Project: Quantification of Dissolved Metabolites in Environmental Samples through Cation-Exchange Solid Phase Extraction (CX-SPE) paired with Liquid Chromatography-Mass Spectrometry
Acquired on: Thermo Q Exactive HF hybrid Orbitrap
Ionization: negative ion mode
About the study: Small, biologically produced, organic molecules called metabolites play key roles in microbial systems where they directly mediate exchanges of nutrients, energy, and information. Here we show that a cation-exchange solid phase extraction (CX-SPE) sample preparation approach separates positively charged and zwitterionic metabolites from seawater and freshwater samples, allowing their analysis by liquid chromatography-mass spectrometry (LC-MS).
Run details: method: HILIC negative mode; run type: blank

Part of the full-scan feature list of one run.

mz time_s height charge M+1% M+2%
180.077 930 4.1e4 - - -
377.983 930 4.0e4 - - -
215.093 930 3.8e4 - - -
199.073 930 3.8e4 - - -
217.073 930 3.8e4 - - -
172.051 930 3.6e4 - - -
125.071 930 3.5e4 - - -
226.074 931 3.8e4 - - -
185.046 931 3.6e4 - - -
149.035 931 3.5e4 - - -
79.029 933 5.0e4 - - -
117.020 933 3.8e4 - - -
108.032 933 3.3e4 - - -
189.040 934 9.3e4 - - -
61.017 934 9.1e4 - - -
61.997 935 2.3e5 - - -
114.935 935 8.0e4 - - -
182.931 936 3.3e4 - - -
146.965 937 5.2e4 - - -
160.949 937 4.0e4 - - -
336.328 937 3.8e4 - - -
138.940 939 3.6e4 - - -
206.046 940 7.9e4 - - -
61.017 940 4.1e4 - - -
66.009 942 2.5e5 - - -
90.009 942 2.4e5 - - -
93.008 942 1.9e5 - - -
134.071 942 1.0e5 - - -
108.039 942 8.1e4 - - -
142.040 942 6.1e4 - - -
237.089 942 4.8e4 - - -
185.046 942 4.8e4 - - -
177.041 942 4.2e4 - - -
143.035 942 3.7e4 - - -
224.094 942 3.6e4 - - -
162.030 942 3.6e4 - - -
126.030 942 3.5e4 - - -
293.176 946 6.7e4 - - -
195.992 946 5.4e4 - - -
175.024 947 1.4e5 - - -
169.051 947 4.8e4 - - -
318.849 947 3.9e4 - - -
176.046 947 3.9e4 - - -
232.084 947 3.7e4 - - -
157.086 947 3.6e4 - - -
339.200 947 3.6e4 - - -
121.059 948 3.5e4 - - -
61.027 949 5.4e4 - - -
350.870 949 3.6e4 - - -
162.893 950 1.9e5 - - -
237.871 950 9.7e4 - - -
236.870 950 5.6e4 - - -
160.892 951 1.4e5 - - -
239.872 951 8.1e4 - - -
125.899 951 5.9e4 - - -
242.873 951 5.4e4 - - -
61.001 952 2.2e5 - - -
159.893 952 1.6e5 - - -
234.872 952 9.8e4 - - -
238.870 952 9.1e4 - - -
158.892 952 7.3e4 - - -
240.871 953 1.5e5 - - -
156.894 953 1.1e5 - - -
164.895 953 8.8e4 - - -
161.893 953 7.8e4 - - -
233.155 955 3.3e4 - - -
122.035 956 2.4e5 - - -
93.018 961 3.8e4 - - -
116.982 962 6.1e4 - - -
93.017 963 3.6e4 - - -
99.044 963 3.5e4 - - -
162.030 963 3.4e4 - - -
137.071 963 3.3e4 - - -
100.003 964 5.7e4 - - -
124.001 964 3.9e4 - - -
156.041 964 3.5e4 - - -
336.328 964 3.5e4 - - -
155.035 965 4.1e4 - - -
137.054 965 3.7e4 - - -
176.057 965 3.5e4 - - -
246.898 966 4.0e4 - - -
220.936 966 4.0e4 - - -
147.056 966 3.9e4 - - -
171.102 966 3.6e4 - - -
153.030 966 3.4e4 - - -
61.036 967 5.1e4 - - -
127.014 967 3.9e4 - - -
203.057 967 3.8e4 - - -
164.065 967 3.4e4 - - -
138.066 968 1.6e5 - - -
139.006 968 8.1e4 - - -
156.056 968 7.6e4 - - -
232.083 968 3.9e4 - - -
183.067 969 8.1e4 - - -
250.037 969 5.0e4 - - -
182.047 969 3.5e4 - - -
189.041 969 3.4e4 - - -
234.933 969 3.4e4 - - -
218.068 969 3.3e4 - - -
101.035 970 6.2e4 - - -
61.027 970 5.6e4 - - -
300.866 971 3.5e4 - - -
152.034 973 4.4e4 - - -
135.019 974 4.4e4 - - -
135.894 974 3.4e4 - - -
134.894 976 2.2e5 - - -
161.008 976 9.3e4 - - -
136.891 976 8.8e4 - - -
192.911 977 6.5e4 - - -
212.132 977 6.5e4 - - -
273.883 977 3.6e4 - - -
195.906 978 2.3e5 1 9 -
143.915 978 4.6e4 - - -
94.040 978 3.7e4 - - -
97.003 978 3.4e4 - - -
272.884 979 1.7e5 - - -
114.933 979 1.0e5 - - -
118.926 979 6.4e4 - - -
61.027 979 5.8e4 - - -
117.928 980 2.5e5 - - -
99.925 980 1.2e5 - - -
61.017 980 1.0e5 - - -
109.941 980 6.2e4 - - -
196.903 980 5.5e4 - - -
139.974 980 4.2e4 - - -
170.046 980 4.1e4 - - -
242.105 980 4.1e4 - - -
188.094 980 4.0e4 - - -
61.026 982 5.4e4 - - -
121.059 982 3.6e4 - - -
178.902 984 3.8e4 - - -
61.001 985 2.1e5 - - -
212.017 985 5.7e4 - - -
139.937 985 4.9e4 - - -
84.044 985 3.3e4 - - -
93.008 987 1.3e5 - - -
61.009 990 5.2e4 - - -
61.027 991 6.0e4 - - -
298.914 993 5.9e4 - - -
138.987 995 3.4e4 - - -
136.942 997 1.6e5 - - -
110.939 997 1.0e5 - - -
61.996 999 2.5e5 - - -
61.026 999 4.7e4 - - -
125.899 1001 5.7e4 - - -
61.036 1004 5.3e4 - - -
215.010 1005 3.6e4 - - -
164.065 1007 4.8e4 - - -
182.047 1008 3.7e4 - - -
158.054 1008 3.5e4 - - -
131.993 1009 5.7e4 - - -
170.027 1009 4.3e4 - - -
218.105 1009 3.8e4 - - -
224.094 1009 3.5e4 - - -
100.039 1010 1.2e5 - - -
61.027 1010 6.0e4 - - -
223.073 1010 3.7e4 - - -
235.121 1010 3.7e4 - - -
212.019 1011 7.0e4 - - -
164.057 1011 3.5e4 - - -
172.070 1011 3.4e4 - - -
146.035 1012 1.3e5 - - -
94.040 1012 4.7e4 - - -
219.088 1012 3.7e4 - - -
125.071 1012 3.6e4 - - -
149.035 1012 3.5e4 - - -
123.030 1012 3.4e4 - - -
117.020 1012 3.3e4 - - -
183.988 1013 1.5e5 - - -
69.008 1013 1.1e5 - - -
94.004 1013 9.5e4 - - -
76.003 1013 7.7e4 - - -
76.987 1013 7.1e4 - - -
117.045 1013 5.1e4 - - -
241.084 1013 4.3e4 - - -
227.105 1013 3.5e4 - - -
112.003 1013 3.5e4 - - -
156.041 1013 3.4e4 - - -
203.057 1013 3.4e4 - - -
189.041 1013 3.4e4 - - -
78.958 1015 4.2e4 - - -
181.073 1017 3.4e4 - - -
242.176 1017 5.1e4 - - -
239.140 1017 4.1e4 - - -
93.045 1017 3.3e4 - - -
61.027 1018 6.4e4 - - -
145.983 1018 4.4e4 - - -
158.016 1018 3.9e4 - - -
111.008 1019 3.8e4 - - -
92.049 1020 1.8e5 - - -
141.000 1020 1.3e5 - - -
173.035 1020 6.0e4 - - -
218.068 1020 4.3e4 - - -
139.937 1020 3.5e4 - - -
214.080 1021 2.1e5 - - -
272.019 1021 5.7e4 - - -
98.964 1021 4.1e4 - - -
250.037 1021 3.4e4 - - -
377.983 1022 3.7e4 - - -
198.954 1023 1.1e5 - - -
139.006 1023 8.0e4 - - -
320.896 1023 7.8e4 - - -
260.874 1023 3.7e4 - - -
73.016 1024 3.4e4 - - -
212.131 1025 6.3e4 - - -
139.014 1025 3.6e4 - - -
74.961 1026 3.4e4 - - -
219.088 1027 4.7e4 - - -
227.133 1027 4.6e4 - - -
242.105 1027 4.4e4 - - -
61.009 1027 4.1e4 - - -
244.084 1027 3.9e4 - - -
258.921 1029 5.7e4 - - -
171.102 1029 3.8e4 - - -
82.960 1030 3.8e4 - - -
125.071 1031 3.7e4 - - -
61.027 1032 6.3e4 - - -
191.019 1033 1.6e5 - - -
137.054 1033 4.1e4 - - -
112.051 1033 3.4e4 - - -
61.001 1034 2.4e5 - - -
214.081 1035 1.8e5 - - -
377.983 1036 4.5e4 - - -
251.105 1036 3.7e4 - - -
121.059 1036 3.6e4 - - -
227.105 1036 3.3e4 - - -
169.051 1038 5.5e4 - - -
267.100 1039 3.9e4 - - -
149.035 1039 3.7e4 - - -
100.039 1040 1.2e5 - - -
240.089 1040 3.4e4 - - -
61.002 1041 1.5e5 - - -
220.936 1041 4.8e4 - - -
426.860 1041 3.8e4 - - -
118.926 1041 3.6e4 - - -
163.070 1042 4.1e4 - - -
215.010 1043 3.4e4 - - -
97.040 1044 1.9e5 - - -
61.027 1044 7.5e4 - - -
61.036 1044 6.6e4 - - -
96.044 1044 5.9e4 - - -
227.130 1044 5.1e4 - - -
223.073 1044 4.0e4 - - -
61.004 1044 3.7e4 - - -
156.041 1044 3.6e4 - - -
153.066 1044 3.5e4 - - -
229.084 1047 4.2e4 - - -
61.009 1047 4.0e4 - - -
209.009 1048 9.0e4 - - -
192.911 1049 3.3e4 - - -
216.909 1053 3.3e4 - - -
61.017 1054 6.6e4 - - -
227.126 1054 4.5e4 - - -
171.102 1055 3.7e4 - - -
138.987 1055 3.6e4 - - -
204.089 1057 7.9e4 - - -
117.020 1057 6.4e4 - - -
219.088 1057 4.8e4 - - -
155.036 1057 4.7e4 - - -
123.030 1057 3.9e4 - - -
87.008 1058 9.2e4 - - -
241.085 1058 3.6e4 - - -
143.107 1060 9.7e4 - - -
61.010 1060 4.3e4 - - -
212.019 1062 5.2e4 - - -
212.132 1065 6.0e4 - - -
222.915 1065 4.5e4 - - -
131.043 1065 3.7e4 - - -
212.015 1065 3.6e4 - - -
339.200 1065 3.5e4 - - -
212.019 1077 6.8e4 - - -
98.966 1077 4.3e4 - - -
61.027 1079 6.6e4 - - -
158.046 1080 1.1e5 - - -
104.024 1080 7.7e4 - - -
244.084 1080 4.2e4 - - -
182.047 1080 4.1e4 - - -
192.077 1080 3.8e4 - - -
126.019 1080 3.6e4 - - -
99.044 1080 3.6e4 - - -
96.019 1080 3.5e4 - - -
163.051 1080 3.4e4 - - -
360.889 1083 5.4e4 - - -
114.019 1084 1.5e5 - - -
125.899 1084 6.7e4 - - -
158.055 1084 6.4e4 - - -
207.088 1084 4.6e4 - - -
146.046 1084 3.6e4 - - -
138.940 1085 3.5e4 - - -
78.958 1088 4.2e4 - - -
178.073 1088 4.2e4 - - -
212.016 1089 5.4e4 - - -
61.017 1091 9.3e4 - - -
143.070 1091 7.1e4 - - -
219.175 1091 5.6e4 - - -
112.014 1092 3.5e4 - - -
98.965 1092 3.4e4 - - -
114.935 1093 9.8e4 - - -
262.908 1097 3.4e4 - - -
143.107 1098 1.1e5 - - -
244.084 1103 4.1e4 - - -
190.955 1104 3.3e4 - - -
147.030 1105 6.4e4 - - -
196.976 1105 5.6e4 - - -
127.014 1105 4.3e4 - - -
201.089 1105 4.0e4 - - -
120.019 1106 1.1e5 - - -
227.125 1106 5.5e4 - - -
84.044 1106 4.7e4 - - -
158.016 1106 3.8e4 - - -
234.100 1106 3.6e4 - - -
61.036 1107 5.5e4 - - -
96.044 1107 4.1e4 - - -
115.075 1108 1.6e5 - - -
82.960 1108 3.9e4 - - -
114.935 1109 7.7e4 - - -
212.131 1109 6.5e4 - - -
93.045 1109 4.8e4 - - -
148.062 1109 4.6e4 - - -
68.024 1109 4.4e4 - - -
154.025 1109 4.0e4 - - -
194.940 1113 4.9e4 - - -
246.898 1113 4.6e4 - - -
151.070 1113 3.7e4 - - -
93.008 1114 2.3e5 - - -
212.016 1114 6.2e4 - - -
181.073 1114 5.4e4 - - -
117.091 1114 3.5e4 - - -
119.043 1114 3.5e4 - - -
61.017 1115 7.0e4 - - -
61.005 1115 4.9e4 - - -
138.940 1115 3.9e4 - - -
114.935 1116 6.5e4 - - -
426.860 1117 3.3e4 - - -
267.100 1118 3.3e4 - - -
212.019 1121 6.9e4 - - -
227.058 1121 6.4e4 - - -
126.019 1121 4.5e4 - - -
153.066 1121 3.8e4 - - -
133.040 1122 1.6e5 - - -
257.116 1122 4.8e4 - - -
240.089 1123 4.8e4 - - -
110.071 1123 4.4e4 - - -
61.009 1123 4.1e4 - - -
212.132 1124 6.7e4 - - -
73.016 1124 4.0e4 - - -
227.123 1126 5.0e4 - - -
159.011 1126 3.6e4 - - -
61.036 1127 6.4e4 - - -
171.102 1129 4.0e4 - - -
240.881 1130 3.4e4 - - -
141.000 1132 1.3e5 - - -
242.105 1134 3.9e4 - - -
76.987 1135 1.1e5 - - -
114.935 1135 5.9e4 - - -
119.035 1135 4.6e4 - - -
160.070 1135 4.3e4 - - -
234.100 1135 4.1e4 - - -
124.014 1135 3.5e4 - - -
119.043 1136 4.1e4 - - -
61.017 1137 7.9e4 - - -
123.030 1138 4.2e4 - - -
269.116 1138 3.5e4 - - -
114.935 1139 6.3e4 - - -
112.998 1139 5.2e4 - - -
74.961 1139 3.5e4 - - -
93.017 1140 3.4e4 - - -
234.932 1143 3.6e4 - - -
347.886 1144 3.4e4 - - -
214.080 1146 2.4e5 - - -
61.001 1147 2.3e5 - - -
212.018 1147 5.4e4 - - -
339.200 1147 3.5e4 - - -
205.997 1151 4.2e4 - - -
61.027 1152 5.5e4 - - -
212.133 1155 5.6e4 - - -
215.010 1156 3.9e4 - - -
542.799 1156 3.9e4 - - -
92.927 1156 3.5e4 - - -
180.041 1157 4.7e4 - - -
163.051 1157 4.2e4 - - -
160.070 1157 4.2e4 - - -
139.014 1157 3.7e4 - - -
267.100 1157 3.4e4 - - -
190.081 1157 3.3e4 - - -
61.003 1158 8.8e4 - - -
172.970 1158 3.9e4 - - -
93.028 1158 3.7e4 - - -
114.935 1159 7.2e4 - - -
181.073 1159 4.5e4 - - -
227.126 1159 4.3e4 - - -
123.038 1159 4.2e4 - - -
99.008 1159 3.6e4 - - -
223.074 1160 3.5e4 - - -
61.027 1162 7.4e4 - - -
113.023 1162 3.5e4 - - -
152.082 1162 3.4e4 - - -
212.130 1163 5.3e4 - - -
61.997 1166 2.5e5 - - -
123.030 1167 4.1e4 - - -
